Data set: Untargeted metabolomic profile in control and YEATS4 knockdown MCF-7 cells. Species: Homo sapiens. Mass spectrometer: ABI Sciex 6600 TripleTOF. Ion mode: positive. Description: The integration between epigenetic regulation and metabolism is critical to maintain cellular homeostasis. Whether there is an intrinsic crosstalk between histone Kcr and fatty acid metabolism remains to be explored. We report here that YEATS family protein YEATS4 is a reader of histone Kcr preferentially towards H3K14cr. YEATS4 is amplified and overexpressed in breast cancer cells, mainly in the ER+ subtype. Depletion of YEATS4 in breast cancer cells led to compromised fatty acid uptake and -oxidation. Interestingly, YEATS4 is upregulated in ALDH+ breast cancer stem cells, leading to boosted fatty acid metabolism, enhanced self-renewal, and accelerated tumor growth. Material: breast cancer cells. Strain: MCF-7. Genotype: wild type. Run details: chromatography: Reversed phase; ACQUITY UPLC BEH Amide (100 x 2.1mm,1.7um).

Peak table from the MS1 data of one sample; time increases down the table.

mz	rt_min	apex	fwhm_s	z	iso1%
807.669	2.56	1.7e3	4	-	-
717.618	2.56	1.5e3	3	-	-
220.116	2.56	1.4e3	6	-	-
479.251	2.56	1.3e3	3	-	-
689.588	2.57	1.3e4	3	1	47
245.086	2.57	8.2e3	4	1	11
297.149	2.57	3.6e3	5	-	-
598.410	2.57	2.8e3	3	-	-
284.109	2.57	2.2e3	5	-	-
420.340	2.57	2.1e3	6	-	-
811.703	2.57	2.1e3	3	-	-
210.086	2.57	1.6e3	6	-	-
184.079	2.57	1.5e3	5	-	-
96.011	2.57	1.3e3	4	-	-
280.173	2.57	1.3e3	6	-	-
673.556	2.58	8.7e3	4	1	44
494.379	2.58	6.2e3	5	1	29
487.124	2.58	3.8e3	5	-	-
298.108	2.58	3.5e3	12	-	-
687.573	2.58	2.2e3	6	1	56
464.409	2.58	2.2e3	6	-	-
133.054	2.58	2.1e3	4	-	-
488.110	2.58	1.3e3	8	-	-
257.122	2.59	9.3e3	5	1	15
462.389	2.59	5.1e3	5	1	29
366.289	2.59	5.0e3	5	1	24
250.996	2.59	4.6e3	5	-	-
634.507	2.59	3.5e3	4	1	36
661.556	2.59	2.0e3	5	1	43
656.491	2.59	1.4e3	5	1	50
386.341	2.61	1.3e4	3	1	25
568.363	2.61	3.4e3	5	1	32
632.489	2.61	2.9e3	5	1	46
550.406	2.61	2.5e3	5	-	-
536.430	2.61	2.2e3	12	-	-
406.324	2.61	1.6e3	5	-	-
497.078	2.61	1.4e3	5	-	-
677.582	2.62	7.5e3	6	-	-
654.479	2.62	2.7e3	5	1	39
630.474	2.62	1.5e3	5	1	52
570.379	2.62	1.4e3	5	-	-
606.473	2.63	4.3e3	6	-	-
309.139	2.63	3.9e3	3	-	-
394.325	2.63	1.9e3	11	-	-
273.095	2.64	5.9e3	4	-	-
94.042	2.64	3.9e3	4	-	-
628.458	2.64	3.4e3	6	-	-
274.284	2.64	1.4e3	22	-	-
175.008	2.65	3.5e3	3	-	-
136.638	2.65	3.1e3	7	-	-
181.015	2.65	1.4e3	3	-	-
227.132	2.66	1.3e4	3	-	-
524.390	2.66	9.2e3	6	-	-
86.073	2.66	6.9e3	4	-	-
295.077	2.66	5.2e3	4	-	-
626.444	2.66	4.7e3	6	-	-
392.306	2.66	3.6e3	3	-	-
105.073	2.66	2.9e3	2	-	-
160.138	2.67	1.0e4	2	-	-
238.115	2.67	9.0e3	3	1	20
725.589	2.67	5.2e3	4	1	36
422.354	2.67	5.1e3	4	-	-
242.067	2.67	3.6e3	4	-	-
423.358	2.67	2.8e3	2	-	-
495.087	2.67	2.1e3	2	-	-
759.256	2.67	2.1e3	4	-	-
200.054	2.67	2.1e3	3	-	-
497.083	2.67	1.9e3	11	-	-
605.083	2.67	1.8e3	6	-	-
220.104	2.67	1.7e3	2	-	-
342.277	2.68	1.0e4	9	1	27
192.109	2.68	5.3e3	3	-	-
689.590	2.68	5.1e3	4	1	57
358.310	2.68	3.8e3	4	-	-
723.569	2.68	2.8e3	2	-	-
100.938	2.68	2.6e3	86	-	-
113.726	2.68	2.3e3	4	-	-
154.046	2.68	1.7e3	5	-	-
741.565	2.68	1.6e3	2	-	-
776.551	2.68	1.3e3	4	-	-
556.417	2.68	1.3e3	7	-	-
543.208	2.69	1.1e4	5	1	33
267.297	2.69	1.0e4	6	-	-
263.104	2.69	5.5e3	4	-	-
317.201	2.69	4.3e3	4	1	24
265.115	2.69	2.6e3	6	-	-
579.448	2.69	2.3e3	4	-	-
247.102	2.69	1.9e3	5	-	-
327.022	2.69	1.7e3	16	-	-
503.070	2.69	1.7e3	7	-	-
161.087	2.69	1.7e3	8	-	-
166.092	2.69	1.7e3	5	-	-
410.347	2.69	1.7e3	4	-	-
356.293	2.69	1.5e3	11	-	-
598.411	2.70	9.1e3	3	-	-
520.358	2.70	6.3e3	7	1	39
715.092	2.70	4.4e3	4	-	-
673.556	2.70	4.0e3	4	-	-
501.077	2.70	3.5e3	4	-	-
646.191	2.70	3.2e3	4	-	-
366.291	2.70	2.6e3	3	-	-
444.071	2.70	2.3e3	5	-	-
632.497	2.70	2.2e3	4	-	-
564.425	2.70	2.0e3	4	1	44
1194.145	2.70	2.0e3	4	-	-
663.480	2.70	1.7e3	11	1	69
1196.143	2.70	1.7e3	2	-	-
680.502	2.70	1.7e3	5	-	-
684.226	2.70	1.7e3	10	-	-
744.595	2.70	1.4e3	6	-	-
666.085	2.70	1.4e3	5	-	-
532.462	2.70	1.4e3	3	-	-
686.238	2.70	1.4e3	7	-	-
664.083	2.70	1.4e3	5	-	-
258.120	2.70	1.4e3	5	-	-
552.087	2.70	1.4e3	6	-	-
678.536	2.70	1.4e3	11	-	-
448.068	2.70	1.4e3	7	-	-
147.085	2.70	1.4e3	9	-	-
312.124	2.71	7.1e3	6	-	-
499.078	2.71	4.8e3	7	-	-
647.188	2.71	4.1e3	5	1	39
634.506	2.71	3.2e3	2	-	-
135.656	2.71	3.0e3	5	-	-
660.089	2.71	2.9e3	6	-	-
674.559	2.71	2.8e3	3	-	-
478.347	2.71	2.6e3	3	-	-
102.935	2.71	2.5e3	3	-	-
661.556	2.71	2.3e3	5	1	45
184.079	2.71	1.8e3	11	-	-
311.126	2.71	1.7e3	7	-	-
329.018	2.71	1.6e3	10	-	-
676.039	2.71	1.5e3	8	-	-
612.205	2.71	1.5e3	12	-	-
371.096	2.72	9.5e3	5	-	-
552.422	2.72	4.3e3	5	1	36
388.239	2.72	2.7e3	4	-	-
706.564	2.72	2.0e3	10	1	43
130.071	2.72	2.0e3	3	-	-
371.327	2.72	2.0e3	6	-	-
493.082	2.72	1.9e3	5	-	-
490.373	2.72	1.5e3	4	-	-
220.115	2.72	1.5e3	11	-	-
294.112	2.73	1.2e4	7	1	18
124.090	2.73	7.9e3	32	1	8
568.365	2.73	4.9e3	4	-	-
390.105	2.73	4.7e3	6	1	27
546.379	2.73	4.7e3	5	1	43
112.053	2.73	4.2e3	3	-	-
704.552	2.73	3.9e3	7	1	56
293.116	2.73	3.7e3	8	-	-
250.996	2.73	3.2e3	14	-	-
494.082	2.73	3.2e3	4	-	-
572.063	2.73	3.0e3	5	1	40
570.378	2.73	2.9e3	2	1	47
450.072	2.73	2.9e3	5	1	31
468.082	2.73	2.7e3	4	1	44
298.112	2.73	2.0e3	6	-	-
571.066	2.73	2.0e3	4	-	-
438.317	2.73	1.9e3	4	-	-
630.470	2.73	1.9e3	2	-	-
416.099	2.73	1.9e3	7	-	-
389.107	2.73	1.8e3	3	-	-
717.583	2.73	1.8e3	9	-	-
786.633	2.73	1.5e3	12	-	-
272.107	2.73	1.3e3	2	-	-
470.404	2.73	1.3e3	4	-	-
544.361	2.74	9.9e3	4	1	31
606.472	2.74	6.9e3	2	1	30
538.408	2.74	6.7e3	4	1	42
536.394	2.74	5.0e3	5	1	33
628.457	2.74	4.4e3	3	-	-
548.392	2.74	4.3e3	5	1	29
102.130	2.74	3.2e3	4	-	-
647.539	2.74	2.4e3	6	1	42
604.461	2.74	1.9e3	3	-	-
719.601	2.74	1.4e3	8	-	-
626.442	2.75	7.7e3	2	1	40
536.389	2.75	5.9e3	10	1	28
376.274	2.75	1.8e3	11	-	-
503.316	2.75	1.6e3	5	-	-
259.101	2.75	1.5e3	4	-	-
452.332	2.76	7.7e3	4	1	26
542.346	2.76	2.0e3	10	1	40
602.369	2.76	1.7e3	4	-	-
175.092	2.76	1.3e3	7	-	-
578.439	2.77	4.8e3	3	1	36
555.413	2.77	2.7e3	3	-	-
198.157	2.77	1.7e3	6	-	-
393.299	2.77	1.5e3	5	-	-
504.363	2.77	1.4e3	3	-	-
598.411	2.78	8.3e3	3	1	38
600.357	2.78	2.5e3	4	-	-
520.361	2.79	1.2e4	4	1	30
444.385	2.79	2.3e3	10	1	34
438.312	2.79	1.9e3	6	-	-
86.098	2.79	1.7e3	6	-	-
120.084	2.79	1.4e3	4	-	-
186.118	2.80	3.6e3	3	-	-
442.370	2.80	3.1e3	4	1	24
556.362	2.80	1.4e3	4	1	55
281.107	2.80	1.3e3	7	-	-
87.046	2.82	7.1e3	3	-	-
651.560	2.82	4.3e3	7	1	45
509.361	2.82	3.5e3	10	-	-
226.090	2.82	2.4e3	3	-	-
130.068	2.82	1.8e3	11	1	14
354.159	2.83	6.7e3	4	-	-
538.407	2.83	4.8e3	3	-	-
649.549	2.83	4.4e3	4	1	52
627.559	2.83	4.0e3	7	1	45
303.185	2.83	4.0e3	4	1	18
231.122	2.83	3.8e3	3	-	-
494.841	2.83	1.3e3	6	-	-
625.544	2.84	9.1e3	4	1	41
623.530	2.84	8.9e3	3	1	45
574.341	2.84	5.5e3	3	-	-
518.344	2.84	2.3e3	4	-	-
900.598	2.84	1.8e3	3	1	53
883.570	2.84	1.6e3	4	1	60
704.394	2.84	1.6e3	3	-	-
902.612	2.84	1.3e3	8	1	83
316.259	2.85	6.4e3	6	1	20
245.195	2.85	4.2e3	5	1	14
711.099	2.85	4.1e3	8	-	-
605.089	2.85	3.1e3	8	-	-
600.531	2.85	2.9e3	2	-	-
446.071	2.85	2.0e3	8	-	-
656.097	2.85	1.9e3	8	-	-
503.067	2.85	1.6e3	5	-	-
599.528	2.86	4.4e3	3	-	-
339.302	2.86	3.4e3	5	-	-
658.093	2.86	3.3e3	8	-	-
287.153	2.86	2.6e3	4	-	-
203.146	2.86	2.1e3	3	-	-
597.509	2.86	1.3e3	3	1	56
166.077	2.87	6.0e3	4	-	-
376.204	2.87	4.2e3	4	1	23
194.087	2.87	3.8e3	3	-	-
91.057	2.87	1.8e3	3	-	-
76.041	2.87	1.5e3	3	-	-
144.085	2.88	1.1e4	3	-	-
127.101	2.88	1.3e3	3	-	-
314.246	2.89	2.6e3	5	-	-
603.558	2.89	2.0e3	7	1	43
601.542	2.89	1.5e3	8	1	41
222.087	2.90	8.7e3	3	-	-
174.082	2.90	5.8e3	3	-	-
499.369	2.90	4.3e3	3	-	-
600.337	2.90	2.6e3	7	1	41
263.152	2.90	2.1e3	3	-	-
575.342	2.90	1.9e3	3	-	-
554.308	2.90	1.2e3	4	-	-
575.526	2.91	7.2e3	4	1	47
713.097	2.91	4.5e3	8	-	-
497.081	2.91	3.3e3	7	-	-
607.086	2.91	3.0e3	10	1	25
662.087	2.91	2.7e3	8	-	-
709.102	2.91	2.2e3	8	1	16
603.090	2.91	2.1e3	8	-	-
836.577	2.91	2.1e3	16	1	44
239.114	2.91	1.6e3	3	-	-
852.595	2.91	1.4e3	4	1	50
448.069	2.91	1.4e3	8	-	-
495.081	2.91	1.2e3	8	-	-
499.077	2.92	4.0e3	8	1	10
717.092	2.92	1.9e3	20	-	-
133.064	2.92	1.5e3	5	-	-
444.075	2.92	1.3e3	17	-	-
400.296	2.93	4.0e3	6	-	-
416.353	2.93	3.5e3	7	1	29
109.061	2.95	8.3e3	3	-	-
493.395	2.95	2.8e3	4	-	-
487.125	2.95	2.6e3	3	-	-
74.933	2.96	2.6e3	13	-	-
472.115	2.96	2.3e3	3	-	-
414.338	2.96	2.0e3	6	1	30
121.043	2.96	1.8e3	2	-	-
128.074	2.96	1.5e3	6	-	-
502.310	2.97	6.3e3	3	-	-
164.062	2.97	6.2e3	3	-	-
223.052	2.97	4.0e3	4	-	-
250.997	2.97	3.9e3	4	-	-
577.541	2.97	3.3e3	7	1	34
462.314	2.97	2.7e3	3	1	20
491.380	2.97	2.5e3	4	1	33
245.104	2.97	2.4e3	6	1	13
318.311	2.97	2.3e3	3	1	22
546.305	2.97	1.6e3	3	-	-
335.141	2.97	1.6e3	3	-	-
504.325	2.97	1.6e3	11	1	18
264.079	2.97	1.4e3	4	-	-
191.970	2.97	1.3e3	2	-	-
490.309	2.98	3.5e3	3	-	-
218.100	2.98	3.2e3	18	-	-
298.108	2.98	2.8e3	12	1	15
266.098	2.98	2.6e3	7	1	22
316.296	2.98	2.2e3	4	1	26
518.278	2.98	1.9e3	4	-	-
549.509	2.99	5.5e3	4	1	34
144.106	2.99	3.3e3	3	-	-
466.311	2.99	2.3e3	9	-	-
478.309	2.99	2.3e3	4	1	25
190.114	2.99	2.3e3	3	-	-
760.543	2.99	1.5e3	14	-	-
228.062	2.99	1.3e3	2	-	-
476.295	3.00	4.0e3	4	1	26
436.298	3.00	2.5e3	6	1	25
547.495	3.00	2.2e3	8	1	40
492.265	3.00	1.8e3	6	-	-
300.228	3.00	1.3e3	5	-	-
247.153	3.02	1.1e4	4	1	15
123.059	3.02	5.0e3	47	-	-
388.320	3.02	4.6e3	6	1	26
188.076	3.02	4.4e3	4	1	13
111.058	3.02	3.3e3	40	-	-
386.304	3.02	2.4e3	6	1	24
174.108	3.02	2.3e3	19	-	-
492.261	3.02	1.9e3	6	-	-
167.087	3.04	3.1e3	41	-	-
112.054	3.04	2.8e3	4	-	-
284.109	3.05	6.1e3	13	1	14
130.069	3.05	3.5e3	9	1	11
152.061	3.05	1.3e3	4	-	-
426.279	3.08	3.6e3	5	1	20
231.179	3.08	3.1e3	6	1	14
208.177	3.08	2.1e3	14	-	-
144.070	3.09	1.1e4	3	-	-
150.060	3.09	5.5e3	25	1	9
192.075	3.09	4.5e3	3	-	-
230.024	3.09	3.4e3	4	1	11
145.080	3.09	3.0e3	20	-	-
146.067	3.09	2.8e3	4	-	-
312.031	3.09	1.8e3	4	-	-
133.035	3.09	1.5e3	3	-	-
271.052	3.09	1.5e3	3	-	-
148.047	3.10	8.3e3	5	-	-
286.212	3.12	5.2e3	4	1	16
266.121	3.12	2.1e3	18	-	-
254.127	3.12	1.7e3	6	1	21
152.075	3.14	4.3e3	4	1	8
249.135	3.14	1.2e3	4	-	-
360.288	3.15	4.3e3	5	1	21
358.272	3.16	3.0e3	4	1	21
89.044	3.17	2.0e3	3	-	-
274.211	3.21	1.0e4	6	-	-
275.153	3.21	5.3e3	4	1	16
112.054	3.23	4.8e3	4	-	-
447.244	3.23	1.4e3	3	-	-
82.054	3.23	1.3e3	45	-	-
137.069	3.24	1.2e3	16	-	-
262.991	3.27	3.5e3	33	-	-
180.985	3.28	4.6e3	34	1	6
254.112	3.28	3.4e3	3	1	14
360.289	3.28	1.7e3	4	-	-
302.208	3.28	1.4e3	4	1	12
377.160	3.29	2.9e3	4	1	25
107.052	3.30	2.2e3	10	-	-
124.028	3.31	6.0e3	9	-	-
166.091	3.33	4.8e3	4	-	-
295.140	3.33	4.2e3	4	-	-
317.124	3.34	1.9e3	4	-	-
420.987	3.34	1.3e3	29	-	-
332.256	3.35	8.3e3	3	1	20
272.196	3.35	3.7e3	4	-	-
233.137	3.35	2.1e3	4	-	-
201.119	3.39	3.2e3	3	1	11
245.067	3.39	2.2e3	6	1	18
119.038	3.39	1.8e3	33	-	-
282.178	3.39	1.6e3	3	-	-
302.207	3.40	4.4e3	3	1	19
393.303	3.40	1.4e3	7	-	-
85.078	3.40	1.3e3	8	-	-
327.153	3.41	1.1e4	4	-	-
559.173	3.41	1.0e4	3	1	26
127.102	3.41	9.8e3	6	1	10
159.034	3.41	4.1e3	4	-	-
328.151	3.41	2.9e3	4	-	-
367.071	3.41	2.7e3	5	1	20
395.194	3.41	2.1e3	4	1	18
330.240	3.41	1.8e3	6	1	21
404.158	3.41	1.5e3	4	1	22
80.052	3.42	2.3e3	3	-	-
78.036	3.42	1.3e3	3	-	-
110.074	3.42	1.3e3	27	-	-
180.108	3.44	3.1e3	4	-	-
169.139	3.44	1.7e3	58	-	-
214.961	3.47	4.6e3	26	1	7
414.970	3.47	4.0e3	24	-	-
323.002	3.47	1.6e3	27	1	29
99.981	3.47	1.5e3	28	-	-
296.968	3.47	1.4e3	27	-	-
338.980	3.48	7.5e3	28	-	-
314.105	3.48	2.5e3	4	-	-
243.142	3.48	2.2e3	3	-	-
102.971	3.48	1.8e3	26	-	-
172.949	3.48	1.3e3	20	-	-
129.106	3.49	2.2e3	6	-	-
260.966	3.50	1.3e3	26	-	-
190.019	3.51	1.2e4	4	1	7
